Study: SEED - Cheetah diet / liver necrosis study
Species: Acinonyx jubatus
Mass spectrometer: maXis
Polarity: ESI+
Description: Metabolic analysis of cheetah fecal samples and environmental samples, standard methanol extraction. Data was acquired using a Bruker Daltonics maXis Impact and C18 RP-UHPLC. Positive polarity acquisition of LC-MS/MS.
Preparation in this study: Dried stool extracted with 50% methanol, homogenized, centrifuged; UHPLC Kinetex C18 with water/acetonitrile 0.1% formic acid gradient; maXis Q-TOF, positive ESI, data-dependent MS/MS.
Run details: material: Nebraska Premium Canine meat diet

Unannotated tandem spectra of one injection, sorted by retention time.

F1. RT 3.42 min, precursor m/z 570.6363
n  m/z  RelativeIntensity
1  129.101  100
2  386.176  51
3  120.082  31
4  187.070  30
5  292.166  26
6  104.053  25
7  297.167  19

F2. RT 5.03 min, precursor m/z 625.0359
n  m/z  RelativeIntensity
1  622.029  100
2  623.032  17
3  540.007  11
4  558.018  4
5  477.988  4

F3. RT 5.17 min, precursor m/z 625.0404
n  m/z  RelativeIntensity
1  622.028  100
2  623.032  18
3  540.006  12
4  477.990  4
5  558.019  4

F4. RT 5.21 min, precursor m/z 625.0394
n  m/z  RelativeIntensity
1  622.029  100
2  623.033  18
3  540.006  12
4  477.991  4
5  558.018  3

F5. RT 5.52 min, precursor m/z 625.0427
n  m/z  RelativeIntensity
1  622.029  100
2  623.032  18
3  540.006  10
4  477.990  4
5  558.016  3

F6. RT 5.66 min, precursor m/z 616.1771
n  m/z  RelativeIntensity
1  616.178  100
2  540.007  27
3  557.163  26
4  558.161  14
5  455.990  11
6  413.984  10
7  477.991  9
8  558.017  8
9  393.968  8
10  457.985  8
11  475.990  7
12  331.959  5
13  614.178  5
14  395.962  4
15  329.953  4
16  274.938  3

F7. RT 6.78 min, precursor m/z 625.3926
n  m/z  RelativeIntensity
1  622.029  100
2  623.032  26
3  625.395  14
4  540.007  13
5  477.993  5
6  558.019  5
7  393.971  4
8  475.996  3

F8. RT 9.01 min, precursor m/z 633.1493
n  m/z  RelativeIntensity
1  633.150  100
2  357.069  11
3  355.071  4
4  356.071  3
5  287.003  3
6  301.066  3
7  283.258  2
8  286.004  2
9  300.064  2

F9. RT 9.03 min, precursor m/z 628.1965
n  m/z  RelativeIntensity
1  355.070  100
2  223.063  60
3  299.062  34
4  285.009  32
5  356.071  30
6  266.998  25
7  359.029  24
8  281.051  22
9  225.043  20
10  371.102  19
11  357.069  14
12  297.081  11
13  224.064  11
14  300.060  11
15  360.029  11
16  341.020  10
17  429.088  7
18  286.016  7

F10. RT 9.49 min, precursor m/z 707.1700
n  m/z  RelativeIntensity
1  707.170  100
2  356.070  5
3  355.068  4
4  184.070  4
5  223.063  3
6  357.068  3
7  359.029  3
8  301.055  2
9  361.030  2
10  430.090  2
11  431.089  2
12  372.106  2
13  358.071  2
14  281.048  2
15  341.018  2
16  297.081  1
17  267.001  1
18  300.060  1

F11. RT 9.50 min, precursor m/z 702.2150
n  m/z  RelativeIntensity
1  355.070  100
2  359.029  41
3  356.071  34
4  223.063  31
5  299.063  29
6  285.008  23
7  429.087  21
8  341.018  19
9  281.050  16
10  360.028  14
11  225.047  13
12  357.066  13
13  371.104  12
14  184.074  12
15  430.083  10
16  267.000  10
17  300.064  10
18  373.087  9

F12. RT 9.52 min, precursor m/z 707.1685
n  m/z  RelativeIntensity
1  707.170  100
2  357.067  7
3  355.069  4
4  356.072  3
5  223.066  3
6  361.030  3
7  301.059  3
8  360.033  2
9  225.059  2
10  358.072  2
11  299.062  2
12  359.029  2
13  184.072  2
14  371.106  2
15  287.008  2
16  300.063  2
17  286.012  1
18  431.089  1

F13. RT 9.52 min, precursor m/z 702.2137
n  m/z  RelativeIntensity
1  355.070  100
2  223.064  47
3  299.063  42
4  359.030  42
5  356.073  36
6  341.018  32
7  371.101  31
8  429.089  31
9  285.011  23
10  357.066  22
11  281.051  20
12  225.043  19
13  430.089  16
14  149.044  15
15  372.102  13
16  224.065  11
17  360.030  11
18  297.081  11

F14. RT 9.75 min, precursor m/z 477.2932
n  m/z  RelativeIntensity
1  253.043  100
2  309.105  73
3  365.167  48
4  254.044  16
5  147.117  15
6  310.109  13
7  251.050  8
8  271.053  8
9  474.354  8
10  363.184  7
11  327.120  6
12  366.174  6
13  461.271  6
14  177.010  6
15  121.013  6
16  184.891  5

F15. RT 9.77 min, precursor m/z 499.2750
n  m/z  RelativeIntensity
1  499.273  100
2  497.390  10
3  184.889  5

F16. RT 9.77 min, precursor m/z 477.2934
n  m/z  RelativeIntensity
1  253.043  100
2  309.105  57
3  365.167  36
4  254.047  16
5  366.171  10
6  271.056  7
7  310.109  6
8  327.115  4
9  461.275  4
10  147.116  4
11  121.014  4
12  177.010  4
13  80.947  4
14  184.890  4

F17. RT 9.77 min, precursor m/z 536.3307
n  m/z  RelativeIntensity
1  282.280  100
2  365.168  90
3  309.104  87
4  253.042  59
5  499.274  49
6  283.281  26
7  299.306  17
8  366.169  17
9  310.111  16
10  281.297  14
11  421.228  13
12  327.112  10
13  383.174  8
14  318.795  7
15  300.306  6
16  284.293  6
17  271.052  6
18  365.798  5

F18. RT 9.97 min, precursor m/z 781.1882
n  m/z  RelativeIntensity
1  781.188  100
2  357.067  13
3  355.070  12
4  356.068  7
5  299.063  7
6  361.026  4
7  223.062  4
8  373.099  4
9  300.065  4
10  285.010  4
11  359.029  3
12  431.088  3
13  358.067  3
14  360.028  3
15  372.104  3
16  281.051  3
17  301.060  3
18  371.100  3

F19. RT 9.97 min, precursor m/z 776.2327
n  m/z  RelativeIntensity
1  355.070  100
2  299.061  39
3  371.101  39
4  356.071  36
5  359.029  32
6  223.065  29
7  341.017  21
8  281.052  20
9  429.089  17
10  285.009  17
11  357.067  16
12  300.061  14
13  225.044  12
14  372.102  12
15  373.098  11
16  360.031  10
17  267.000  9
18  445.117  9

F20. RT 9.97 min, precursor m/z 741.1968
n  m/z  RelativeIntensity
1  299.062  100
2  359.029  56
3  281.051  54
4  341.016  41
5  149.045  41
6  300.062  29
7  239.095  27
8  355.068  26
9  415.037  25
10  167.055  23
11  225.043  20
12  221.085  18
13  429.087  18
14  147.065  17
15  344.977  15
16  360.029  14
17  301.062  14
18  282.052  14

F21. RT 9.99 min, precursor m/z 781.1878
n  m/z  RelativeIntensity
1  781.189  100
2  357.069  13
3  355.070  11
4  356.070  9
5  223.063  7
6  299.062  6
7  361.029  4
8  285.012  4
9  281.053  4
10  358.072  4
11  373.096  4
12  359.030  3
13  301.060  3
14  287.007  3
15  224.062  3
16  300.062  3
17  341.019  3
18  431.086  3

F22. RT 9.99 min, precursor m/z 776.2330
n  m/z  RelativeIntensity
1  355.069  100
2  299.061  47
3  359.029  36
4  223.063  35
5  356.071  33
6  371.100  27
7  285.008  26
8  357.068  23
9  281.052  21
10  429.090  20
11  341.019  18
12  360.028  12
13  372.100  11
14  266.999  11
15  445.117  9
16  300.062  9
17  358.073  9
18  361.024  8

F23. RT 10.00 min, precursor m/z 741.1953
n  m/z  RelativeIntensity
1  299.063  100
2  359.027  58
3  281.052  49
4  149.045  44
5  147.066  40
6  341.018  31
7  415.038  31
8  239.096  27
9  221.086  26
10  355.071  26
11  300.066  25
12  167.056  24
13  225.042  23
14  344.981  23
15  416.040  18
16  429.090  18
17  282.053  16
18  73.047  15

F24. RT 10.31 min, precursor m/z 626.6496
n  m/z  RelativeIntensity
1  623.031  100
2  624.032  79
3  625.032  13
4  190.899  11
5  622.025  11
6  456.994  10
7  541.019  9
8  476.999  9
9  355.070  9
10  559.024  7
11  542.014  7
12  289.946  6
13  414.980  5
14  477.985  4
15  624.559  4

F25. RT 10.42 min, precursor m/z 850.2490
n  m/z  RelativeIntensity
1  355.070  100
2  371.101  34
3  356.070  32
4  359.030  31
5  299.063  29
6  223.063  21
7  429.089  20
8  357.068  15
9  285.011  14
10  341.019  13
11  281.050  12
12  372.101  12
13  445.118  11
14  430.090  10
15  297.084  10
16  373.095  8
17  360.028  8
18  300.062  7

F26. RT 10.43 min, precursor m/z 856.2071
n  m/z  RelativeIntensity
1  856.208  100
2  355.068  26
3  357.067  23
4  356.070  18
5  358.069  13
6  301.063  8
7  300.064  8
8  223.063  8
9  373.100  8
10  372.106  7
11  360.030  7
12  374.101  6
13  299.059  6
14  430.090  5
15  431.088  5
16  285.009  5
17  371.101  5
18  359.029  5

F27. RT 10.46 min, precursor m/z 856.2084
n  m/z  RelativeIntensity
1  856.210  100
2  355.069  27
3  357.068  18
4  299.065  16
5  356.069  14
6  373.097  11
7  360.027  10
8  300.064  10
9  223.065  9
10  359.027  9
11  431.086  8
12  285.009  8
13  372.098  8
14  190.902  8
15  358.063  8
16  446.123  7
17  375.096  7
18  301.055  7

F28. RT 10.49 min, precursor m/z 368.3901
n  m/z  RelativeIntensity
1  368.389  100
2  144.140  6

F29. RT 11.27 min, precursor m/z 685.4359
n  m/z  RelativeIntensity
1  685.435  100

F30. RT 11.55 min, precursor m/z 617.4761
n  m/z  RelativeIntensity
1  559.518  100
2  560.523  45
3  540.002  18
4  561.527  10
5  615.578  9
6  475.989  6
7  477.990  6
8  558.010  5
9  455.983  4

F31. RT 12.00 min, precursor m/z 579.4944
n  m/z  RelativeIntensity
1  579.493  100
2  216.922  9
3  577.388  7
4  576.415  6
5  80.946  6
6  107.966  5
7  218.917  4

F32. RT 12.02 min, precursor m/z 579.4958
n  m/z  RelativeIntensity
1  579.497  100
2  216.923  15
3  90.978  6
4  80.948  5
5  158.962  5
6  206.890  5
7  577.402  5
